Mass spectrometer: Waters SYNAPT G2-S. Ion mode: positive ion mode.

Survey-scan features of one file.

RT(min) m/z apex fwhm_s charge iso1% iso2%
3.09 714.063 1.3e3 21 - - -
3.09 554.054 1.3e3 21 1 53 46
3.09 179.040 1.3e3 23 - - -
3.09 526.557 5.9e2 11 - - -
3.09 739.565 5.7e2 21 - - -
3.09 181.038 5.3e2 8 - - -
3.09 525.555 5.1e2 11 - - -
3.11 336.053 1.9e3 22 - - -
3.11 442.058 1.3e3 23 - - -
3.11 342.044 1.3e3 23 - - -
3.11 550.060 8.1e2 14 - - -
3.11 283.050 8.0e2 20 - - -
3.11 717.057 6.7e2 21 - - -
3.11 823.060 5.8e2 19 - - -
3.11 311.548 5.4e2 8 - - -
3.11 580.555 5.1e2 18 - - -
3.13 497.058 2.6e3 21 - - -
3.13 607.058 1.9e3 19 - - -
3.13 552.057 1.5e3 21 - - -
3.13 472.554 1.4e3 19 - - -
3.13 711.067 1.2e3 20 - - -
3.13 473.553 1.2e3 17 - - -
3.13 715.061 1.2e3 20 - - -
3.13 389.056 1.1e3 15 - - -
3.13 471.555 1.1e3 20 - - -
3.13 395.047 1.0e3 16 - - -
3.13 819.071 9.5e2 22 - - -
3.13 495.061 6.8e2 22 1 35 -
3.13 419.550 6.7e2 20 - - -
3.13 817.075 5.9e2 19 - - -
3.13 420.547 5.1e2 14 - - -
3.15 393.049 1.8e3 23 - - -
3.15 605.060 1.6e3 18 - - -
3.15 606.061 1.5e3 6 - - -
3.15 608.057 1.3e3 20 - - -
3.15 553.056 1.2e3 20 - - -
3.15 712.066 1.1e3 21 - - -
3.15 713.067 1.1e3 7 - - -
3.15 609.056 1.0e3 14 - - -
3.15 339.048 7.9e2 15 - - -
3.15 470.557 7.8e2 16 - - -
3.15 344.041 5.8e2 10 - - -
3.15 418.553 5.6e2 20 - - -
3.16 391.052 2.0e3 22 - - -
3.16 503.050 1.2e3 21 - - -
3.16 474.551 8.6e2 20 1 48 -
3.16 741.563 6.2e2 7 - - -
3.18 611.184 6.5e2 33 - - -
3.20 182.048 1.2e3 7 - - -
3.20 835.236 6.9e2 39 - - -
3.20 114.055 5.3e2 12 - - -
3.20 296.156 5.3e2 14 - - -
3.21 179.071 1.2e3 7 - - -
3.21 137.059 1.1e3 7 - - -
3.21 218.101 5.9e2 6 - - -
3.23 245.113 1.8e3 8 - - -
3.23 205.097 9.9e2 8 - - -
3.23 217.097 9.2e2 8 - - -
3.23 226.144 9.2e2 7 - - -
3.23 164.037 5.7e2 9 - - -
3.23 197.128 4.9e2 41 - - -
3.23 160.042 4.8e2 8 - - -
3.26 239.139 1.7e3 6 - - -
3.26 209.128 1.3e3 15 - - -
3.26 150.092 1.2e3 10 - - -
3.26 553.294 1.2e3 10 1 38 -
3.26 221.128 8.7e2 6 - - -
3.26 126.091 8.4e2 19 - - -
3.26 224.128 8.3e2 7 - - -
3.26 182.081 7.9e2 22 - - -
3.26 416.264 7.5e2 24 - - -
3.26 350.123 7.3e2 8 - - -
3.26 178.086 6.6e2 28 - - -
3.26 211.108 6.2e2 9 - - -
3.26 287.196 5.3e2 23 - - -
3.26 131.086 5.0e2 26 - - -
3.26 169.061 4.9e2 8 - - -
3.28 172.097 1.4e3 13 - - -
3.28 266.139 1.4e3 23 1 29 -
3.28 283.111 1.3e3 20 - - -
3.28 145.028 1.1e3 8 - - -
3.28 174.091 1.0e3 12 - - -
3.28 305.303 8.7e2 31 - - -
3.28 191.081 8.7e2 9 - - -
3.28 160.076 7.5e2 6 - - -
3.28 231.113 7.1e2 5 - - -
3.28 550.627 7.0e2 17 - - -
3.28 176.164 5.8e2 15 - - -
3.28 168.080 5.3e2 17 - - -
3.28 186.056 5.3e2 8 - - -
3.29 514.533 2.3e3 41 - - -
3.29 187.123 2.1e3 7 - - -
3.29 177.054 1.7e3 8 - - -
3.29 268.300 9.7e2 42 - - -
3.29 194.118 6.3e2 8 - - -
3.29 308.106 5.6e2 17 - - -
3.29 762.219 4.8e2 28 - - -
3.31 133.101 9.7e2 12 - - -
3.31 281.171 6.1e2 8 - - -
3.33 175.148 1.3e3 8 - - -
3.33 834.239 1.2e3 43 - - -
3.33 455.166 8.1e2 12 - - -
3.33 487.505 6.1e2 33 - - -
3.33 173.132 5.0e2 20 - - -
3.33 125.071 5.0e2 13 - - -
3.35 207.113 2.5e3 6 - - -
3.35 259.096 1.6e3 7 - - -
3.35 146.096 1.6e3 10 - - -
3.35 285.121 1.4e3 8 - - -
3.35 233.128 1.3e3 8 - - -
3.35 206.045 1.2e3 9 - - -
3.35 261.123 1.2e3 7 - - -
3.35 162.092 1.0e3 11 - - -
3.35 301.117 9.8e2 5 1 25 -
3.35 122.060 8.4e2 12 - - -
3.35 161.107 7.2e2 10 - - -
3.35 132.081 7.2e2 8 - - -
3.35 409.182 6.8e2 4 - - -
3.35 124.039 6.6e2 7 - - -
3.35 193.133 6.1e2 13 - - -
3.35 187.108 5.5e2 18 - - -
3.35 184.029 5.4e2 7 - - -
3.35 164.107 5.4e2 25 - - -
3.35 310.177 5.2e2 4 - - -
3.35 174.102 4.9e2 9 - - -
3.36 247.074 1.8e3 14 - - -
3.36 274.107 1.7e3 6 - - -
3.36 368.170 1.3e3 8 1 32 -
3.36 177.102 1.3e3 23 - - -
3.36 158.096 1.2e3 8 - - -
3.36 362.369 1.0e3 31 - - -
3.36 205.134 8.6e2 5 - - -
3.36 163.123 8.1e2 6 - - -
3.36 176.107 7.5e2 13 - - -
3.36 166.072 6.8e2 17 - - -
3.36 148.075 6.1e2 17 - - -
3.36 153.055 5.1e2 25 - - -
3.36 329.101 5.0e2 6 - - -
3.38 181.098 1.6e3 6 - - -
3.38 324.155 1.4e3 5 1 28 -
3.38 184.043 7.3e2 16 - - -
3.38 208.098 6.4e2 19 - - -
3.38 258.082 6.1e2 27 - - -
3.38 292.129 5.8e2 6 - - -
3.40 152.057 2.2e3 18 - - -
3.40 269.081 1.8e3 6 - - -
3.40 445.112 1.7e3 6 1 25 -
3.40 146.118 1.6e3 17 - - -
3.40 136.076 1.0e3 22 - - -
3.40 225.160 8.4e2 16 - - -
3.40 423.162 7.8e2 9 - - -
3.40 198.112 7.7e2 13 - - -
3.40 265.152 7.7e2 16 - - -
3.40 212.092 7.5e2 9 - - -
3.40 240.122 7.5e2 23 - - -
3.40 200.128 7.4e2 20 - - -
3.40 263.085 7.1e2 26 - - -
3.40 246.133 6.3e2 17 - - -
3.40 199.109 5.8e2 17 - - -
3.40 184.096 5.6e2 23 - - -
3.40 210.112 5.4e2 23 - - -
3.40 305.148 5.1e2 7 - - -
3.40 202.107 5.1e2 10 - - -
3.40 254.102 5.0e2 5 - - -
3.41 458.471 2.1e3 44 - - -
3.41 310.165 2.0e3 22 1 28 -
3.41 212.103 1.5e3 6 - - -
3.41 153.041 1.3e3 8 - - -
3.41 177.164 1.1e3 21 - - -
3.41 246.170 1.1e3 15 - - -
3.41 130.050 8.6e2 29 - - -
3.41 238.106 8.4e2 7 - - -
3.41 152.107 6.6e2 9 - - -
3.41 411.199 6.4e2 7 - - -
3.41 267.121 6.3e2 15 - - -
3.41 265.155 6.2e2 16 - - -
3.41 174.149 6.0e2 13 - - -
3.41 152.071 4.8e2 30 - - -
3.43 372.237 2.2e3 22 1 28 -
3.43 832.239 2.0e3 34 1 71 -
3.43 331.132 1.2e3 7 - - -
3.43 290.149 1.1e3 11 - - -
3.43 126.055 1.1e3 16 - - -
3.43 182.118 1.0e3 15 - - -
3.43 149.060 9.4e2 37 - - -
3.43 424.196 8.1e2 6 - - -
3.43 182.048 7.5e2 9 - - -
3.43 224.090 7.0e2 10 - - -
3.43 150.055 6.4e2 7 - - -
3.43 256.154 5.5e2 22 - - -
3.43 307.126 5.0e2 11 - - -
3.43 168.102 5.0e2 16 - - -
3.43 226.107 4.8e2 9 - - -
3.45 158.027 2.2e3 7 - - -
3.45 193.098 1.0e3 15 - - -
3.45 515.537 9.9e2 33 - - -
3.45 196.097 7.9e2 31 - - -
3.45 268.118 7.6e2 18 - - -
3.45 343.149 6.1e2 17 - - -
3.45 173.081 5.0e2 22 - - -
